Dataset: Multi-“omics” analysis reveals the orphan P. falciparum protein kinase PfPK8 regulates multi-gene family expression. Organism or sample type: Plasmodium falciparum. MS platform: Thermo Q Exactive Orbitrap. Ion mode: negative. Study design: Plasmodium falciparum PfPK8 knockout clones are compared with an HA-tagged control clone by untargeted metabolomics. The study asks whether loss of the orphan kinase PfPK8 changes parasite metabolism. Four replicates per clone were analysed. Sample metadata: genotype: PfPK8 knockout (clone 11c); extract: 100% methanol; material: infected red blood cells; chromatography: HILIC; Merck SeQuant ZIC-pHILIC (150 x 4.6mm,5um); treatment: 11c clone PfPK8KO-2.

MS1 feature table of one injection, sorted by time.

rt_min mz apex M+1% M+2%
13.43 412.031 1.1e5 - -
13.43 131.035 8.1e4 - -
13.43 382.551 5.9e4 - -
13.45 211.084 4.1e5 8 -
13.45 472.108 6.0e4 - -
13.47 112.979 2.5e5 - -
13.47 226.165 9.6e4 - -
13.47 306.114 7.9e4 - -
13.47 697.104 5.2e4 - -
13.50 307.034 1.6e5 - -
13.50 595.096 4.7e4 - -
13.52 218.067 1.5e5 - -
13.52 369.041 9.3e4 13 -
13.52 306.039 8.4e4 - -
13.53 112.994 2.8e5 - -
13.53 715.101 2.3e5 - -
13.53 346.100 1.8e5 - -
13.53 675.122 1.8e5 26 -
13.53 248.033 1.7e5 - -
13.53 558.146 6.8e4 - -
13.53 113.001 6.0e4 - -
13.53 533.106 4.9e4 - -
13.55 1040.182 8.4e4 46 -
13.55 211.001 6.6e4 - -
13.55 1022.184 6.4e4 42 -
13.55 444.027 6.3e4 - -
13.55 1062.161 5.8e4 - -
13.57 730.178 3.3e5 37 16
13.57 134.048 2.2e5 6 -
13.57 384.012 1.5e5 - -
13.57 386.036 1.1e5 - -
13.57 557.144 1.1e5 - -
13.57 592.141 7.9e4 - -
13.57 818.169 5.3e4 - -
13.58 112.977 2.7e5 - -
13.58 798.392 8.6e4 39 -
13.58 390.020 8.5e4 - -
13.58 1024.560 8.5e4 55 -
13.58 424.033 7.5e4 - -
13.58 752.160 6.6e4 41 -
13.58 716.103 6.5e4 - -
13.58 1000.205 5.9e4 62 -
13.58 213.017 5.8e4 - -
13.58 731.075 5.4e4 - -
13.60 622.152 1.7e5 - -
13.60 241.012 4.8e4 - -
13.61 257.078 8.6e4 - -
13.63 405.096 1.2e5 - -
13.63 306.106 6.1e4 - -
13.65 195.031 6.4e4 - -
13.65 623.156 5.2e4 - -
13.66 487.253 1.7e5 17 -
13.66 471.146 8.5e4 - -
13.66 297.071 5.6e4 - -
13.66 493.109 5.1e4 - -
13.68 542.114 1.7e5 20 -
13.68 564.096 5.7e4 - -
13.68 617.356 5.2e4 - -
13.70 112.994 3.1e5 - -
13.70 195.070 1.8e5 - -
13.70 195.026 7.3e4 - -
13.70 245.089 6.3e4 - -
13.71 391.110 2.1e5 - -
13.73 217.033 1.9e5 - -
13.73 647.388 1.9e5 - -
13.73 515.090 6.2e4 - -
13.73 524.117 5.7e4 - -
13.73 502.135 5.1e4 - -
13.73 413.091 4.9e4 - -
13.73 307.115 4.6e4 - -
13.74 873.557 1.0e5 61 -
13.76 112.977 2.9e5 - -
13.76 195.033 1.6e5 - -
13.76 112.997 1.2e5 - -
13.76 195.066 1.1e5 - -
13.76 195.075 7.5e4 - -
13.76 228.099 5.8e4 - -
13.76 87.045 4.8e4 - -
13.78 228.052 9.0e4 - -
13.78 648.391 6.9e4 - -
13.78 173.046 6.1e4 - -
13.79 598.383 1.6e5 30 -
13.79 208.020 8.4e4 - -
13.79 112.972 7.7e4 - -
13.79 364.087 6.9e4 - -
13.79 417.163 5.0e4 - -
13.79 542.222 4.6e4 - -
13.81 824.551 1.1e5 49 -
13.81 225.062 7.6e4 - -
13.81 203.054 5.2e4 - -
13.83 168.028 4.5e5 - -
13.83 188.057 3.5e5 9 -
13.83 131.046 2.6e5 - -
13.83 146.059 9.5e4 - -
13.83 184.002 9.3e4 - -
13.83 251.071 7.2e4 - -
13.83 148.050 6.4e4 - -
13.83 271.037 6.1e4 - -
13.83 129.019 6.0e4 - -
13.83 186.026 5.8e4 - -
13.83 357.134 5.7e4 - -
13.83 332.110 5.6e4 - -
13.83 475.111 5.0e4 - -
13.84 247.094 1.7e5 - -
13.84 315.082 1.1e5 - -
13.84 362.121 1.1e5 22 -
13.84 105.936 7.7e4 - -
13.84 295.094 7.3e4 - -
13.84 283.055 7.1e4 - -
13.84 237.091 6.6e4 - -
13.84 202.083 5.8e4 - -
13.84 858.161 5.6e4 - -
13.84 430.108 5.4e4 - -
13.86 302.099 2.8e5 15 -
13.86 831.138 1.3e5 26 -
13.86 248.078 9.7e4 - -
13.86 328.125 7.3e4 - -
13.86 939.578 5.1e4 58 -
13.87 94.980 4.4e5 - -
13.87 323.035 8.7e4 - -
13.87 873.189 5.3e4 - -
13.87 992.170 5.1e4 - -
13.87 811.161 4.6e4 - -
13.89 112.977 2.6e5 - -
13.89 261.044 1.4e5 - -
13.89 146.034 1.2e5 - -
13.89 248.023 1.0e5 - -
13.89 261.109 1.0e5 - -
13.89 168.043 8.6e4 - -
13.89 912.168 7.4e4 48 -
13.89 88.040 6.9e4 - -
13.89 185.082 5.7e4 - -
13.89 713.410 5.5e4 - -
13.91 243.062 2.8e5 - -
13.91 684.084 2.5e5 26 -
13.91 924.182 1.2e5 56 -
13.91 230.054 7.9e4 - -
13.91 844.181 6.6e4 - -
13.91 578.010 4.5e4 - -
13.91 157.087 4.5e4 - -
13.92 991.167 1.5e5 - -
13.92 562.036 1.3e5 - -
13.92 1004.646 8.1e4 81 -
13.92 845.174 7.2e4 - -
13.92 523.153 5.1e4 - -
13.92 1013.138 4.5e4 - -
13.94 964.163 1.0e5 - -
13.95 171.103 1.2e5 - -
13.95 265.083 1.1e5 - -
13.95 112.999 5.9e4 - -
13.97 232.046 2.0e5 - -
13.97 358.209 1.5e5 - -
13.97 303.049 1.3e5 - -
13.98 994.158 4.5e5 21 -
13.98 1147.198 3.2e5 103 -
13.98 608.138 3.0e5 31 17
13.98 568.156 1.1e5 - -
13.98 408.012 9.1e4 - -
13.98 965.169 5.6e4 - -
14.00 698.079 9.8e4 - -
14.00 119.050 8.0e4 - -
14.01 302.057 1.5e5 - -
14.01 662.603 1.4e5 - -
14.01 348.105 1.0e5 - -
14.01 666.113 6.2e4 - -
14.03 112.992 1.5e5 - -
14.03 469.064 1.2e5 - -
14.03 165.526 8.6e4 - -
14.03 153.538 6.3e4 - -
14.04 1122.729 2.7e5 98 -
14.04 306.144 2.3e5 - -
14.04 107.690 1.4e5 - -
14.04 121.041 1.3e5 - -
14.04 151.021 1.2e5 - -
14.04 970.687 1.1e5 - -
14.04 410.027 7.3e4 - -
14.06 662.220 2.8e5 - -
14.06 177.034 1.3e5 - -
14.06 1148.699 9.8e4 - -
14.08 306.018 3.8e5 - -
14.08 367.990 1.7e5 - -
14.08 135.541 8.6e4 - -
14.08 371.986 6.6e4 - -
14.09 969.687 2.9e5 - -
14.09 112.977 2.6e5 - -
14.09 153.532 2.1e5 - -
14.09 423.153 1.8e5 - -
14.09 241.217 9.2e4 - -
14.09 1251.799 8.8e4 51 -
14.09 87.056 7.4e4 - -
14.09 171.078 6.7e4 - -
14.11 143.046 1.8e5 - -
14.11 1098.257 1.4e5 77 -
14.11 197.057 1.0e5 - -
14.11 369.986 9.9e4 - -
14.11 145.062 9.1e4 - -
14.12 254.079 3.7e5 - -
14.12 288.066 3.3e5 - -
14.12 210.088 2.1e5 - -
14.12 228.099 2.1e5 - -
14.12 179.047 1.1e5 - -
14.12 153.067 1.0e5 - -
14.12 336.167 7.4e4 - -
14.12 243.614 6.8e4 - -
14.14 129.541 8.1e4 - -
14.14 942.226 7.8e4 - -
14.15 920.245 2.7e5 55 27
14.15 211.076 1.5e5 - -
14.15 160.007 8.3e4 - -
14.15 460.260 8.1e4 - -
14.18 1134.215 1.2e5 - -
14.18 1027.230 7.6e4 - -
14.18 363.098 7.2e4 - -
14.18 99.045 7.2e4 - -
14.18 984.582 6.9e4 - -
14.18 269.249 5.7e4 - -
14.18 605.154 5.1e4 - -
14.20 842.166 3.2e5 31 -
14.20 337.044 1.6e5 - -
14.20 112.979 1.5e5 - -
14.20 193.035 1.2e5 - -
14.20 279.233 8.0e4 - -
14.20 689.186 7.1e4 - -
14.20 518.160 6.3e4 - -
14.20 992.172 4.8e4 - -
14.22 635.142 4.1e5 25 16
14.22 1085.271 1.9e5 53 -
14.22 344.032 1.3e5 - -
14.22 478.090 9.6e4 - -
14.22 87.009 7.8e4 - -
14.22 404.046 7.6e4 - -
14.22 95.014 5.6e4 - -
14.23 274.105 1.0e5 - -
14.23 85.029 8.6e4 - -
14.23 656.635 7.2e4 - -
14.23 152.002 7.2e4 - -
14.23 1107.254 6.4e4 - -
14.23 758.413 4.9e4 - -
14.23 162.049 4.6e4 - -
14.25 533.106 4.0e5 20 -
14.25 359.120 3.7e5 11 -
14.25 459.257 3.4e5 - -
14.25 110.985 2.7e5 - -
14.25 418.069 1.9e5 - -
14.25 302.100 1.2e5 - -
14.25 149.045 1.2e5 - -
14.25 508.122 1.1e5 - -
14.25 713.474 9.4e4 - -
14.25 341.120 7.7e4 - -
14.25 389.131 7.5e4 - -
14.25 796.226 7.4e4 - -
14.25 517.110 7.1e4 - -
14.25 488.309 5.9e4 - -
14.25 351.070 5.2e4 - -
14.25 214.145 5.1e4 - -
14.25 517.165 5.1e4 - -
14.27 161.057 3.6e5 - -
14.27 468.130 1.4e5 - -
14.27 180.059 1.3e5 - -
14.27 943.219 1.2e5 56 -
14.27 800.171 1.1e5 - -
14.27 400.031 1.1e5 - -
14.27 391.136 1.0e5 - -
14.27 563.321 9.9e4 - -
14.27 428.179 8.6e4 - -
14.27 417.162 7.4e4 - -
14.27 831.233 6.7e4 - -
14.27 657.127 6.4e4 - -
14.27 679.504 5.4e4 - -
14.27 112.972 5.3e4 - -
14.27 237.091 5.2e4 - -
14.27 126.905 4.5e4 - -
14.28 489.143 1.3e5 - -
14.28 312.094 1.1e5 - -
14.28 116.929 7.6e4 - -
14.28 141.017 6.9e4 - -
14.28 116.960 6.6e4 - -
14.30 310.115 1.8e5 - -
14.30 250.093 9.6e4 - -
14.30 489.304 8.1e4 - -
14.30 297.022 6.3e4 - -
14.30 491.082 6.2e4 - -
14.30 863.568 5.5e4 - -
14.30 245.063 4.6e4 - -
14.31 242.052 2.9e5 - -
14.31 298.114 2.6e5 17 -
14.31 174.041 1.8e5 - -
14.31 257.151 1.3e5 - -
14.31 640.140 1.3e5 - -
14.31 103.999 8.1e4 - -
14.31 367.105 7.8e4 - -
14.31 258.038 6.3e4 - -
14.31 168.043 5.8e4 - -
14.31 112.999 4.8e4 - -
14.31 831.139 4.5e4 - -
14.33 401.015 3.0e5 15 -
14.33 475.112 2.0e5 24 -
14.33 563.179 1.2e5 - -
14.33 273.073 1.1e5 - -
14.33 364.065 6.9e4 - -
14.33 197.022 6.0e4 - -
14.33 299.073 5.9e4 - -
14.33 213.186 4.9e4 - -
14.33 611.145 4.8e4 - -
14.35 343.125 5.3e4 - -
14.38 314.136 2.9e5 10 -
14.38 256.096 1.3e5 - -
14.38 515.329 1.1e5 - -
14.38 826.558 9.0e4 - -
14.38 498.147 8.6e4 - -
14.38 242.140 6.0e4 - -
14.38 157.051 5.9e4 - -
14.38 500.088 5.2e4 - -
14.40 572.184 1.2e5 - -
14.40 128.044 9.4e4 - -
14.40 497.093 9.0e4 - -
14.40 143.072 6.9e4 - -
14.40 597.389 6.0e4 - -
14.40 561.255 6.0e4 - -
14.40 113.036 5.3e4 - -
14.41 350.120 1.5e5 - -
14.41 105.936 8.0e4 - -
14.43 233.155 1.6e5 - -
14.43 205.160 1.4e5 - -
14.43 184.002 1.2e5 - -
14.44 371.219 4.3e5 25 -
14.44 185.057 4.2e5 - -
14.44 129.019 1.5e5 - -
14.44 600.389 1.0e5 - -
14.44 200.174 4.7e4 - -
14.46 331.056 4.1e5 - -
14.46 305.119 1.6e5 - -
14.46 245.971 1.1e5 - -
14.46 462.122 9.7e4 - -
14.46 744.556 6.2e4 - -
14.47 147.043 4.5e5 - -
14.47 329.112 3.8e5 - -
14.47 337.064 2.7e5 - -
14.47 476.166 2.3e5 - -
14.47 571.237 1.3e5 - -
14.47 317.068 7.9e4 - -
14.47 183.971 7.7e4 - -
14.47 244.023 6.7e4 - -
14.49 825.554 3.1e5 - -
14.49 416.130 2.2e5 - -
14.49 570.083 2.1e5 - -
14.49 217.083 1.8e5 - -
14.49 386.238 1.6e5 - -
14.49 370.234 1.5e5 - -
14.49 260.089 8.4e4 - -
14.49 316.070 6.4e4 - -
14.49 103.003 6.3e4 - -
14.49 554.178 6.2e4 - -
14.51 112.975 1.6e5 - -
14.51 301.966 1.5e5 - -
14.51 261.038 1.2e5 - -
14.51 375.116 1.1e5 - -
14.51 128.046 1.1e5 - -
14.51 353.037 8.3e4 - -
14.51 441.041 7.6e4 - -
14.51 332.058 7.5e4 - -
14.51 301.123 7.4e4 - -
14.51 432.100 6.2e4 - -
14.51 328.127 6.1e4 - -
14.51 185.093 5.7e4 - -
14.52 599.385 3.5e5 - -
14.52 357.134 2.3e5 - -
14.52 288.084 1.5e5 - -
14.52 128.025 1.1e5 - -
14.52 374.212 9.0e4 - -
14.52 134.865 7.8e4 - -
14.52 457.169 7.2e4 - -
14.52 576.160 6.1e4 - -
14.52 186.026 5.4e4 - -
14.52 142.051 5.1e4 - -
14.54 188.068 4.5e5 - -
14.54 269.076 2.1e5 - -
14.54 558.065 1.5e5 - -
14.54 430.160 1.2e5 - -
14.54 592.065 7.9e4 - -
14.54 429.058 7.3e4 - -
14.54 308.099 6.7e4 - -
14.54 925.598 6.4e4 - -
14.54 483.185 6.1e4 - -
14.54 258.134 5.6e4 - -
14.54 517.175 5.1e4 - -
14.55 166.023 1.3e5 - -
14.55 495.195 1.0e5 - -
14.55 438.110 9.3e4 - -
14.55 230.087 9.1e4 - -
14.55 132.868 9.0e4 - -
14.55 311.169 8.0e4 - -
14.55 453.103 7.8e4 - -
14.55 279.084 7.0e4 - -
14.55 357.103 6.5e4 - -
14.55 228.051 5.3e4 - -
14.55 247.104 5.2e4 - -
14.55 344.033 4.8e4 - -
14.55 297.243 4.6e4 - -
14.55 474.184 4.5e4 - -
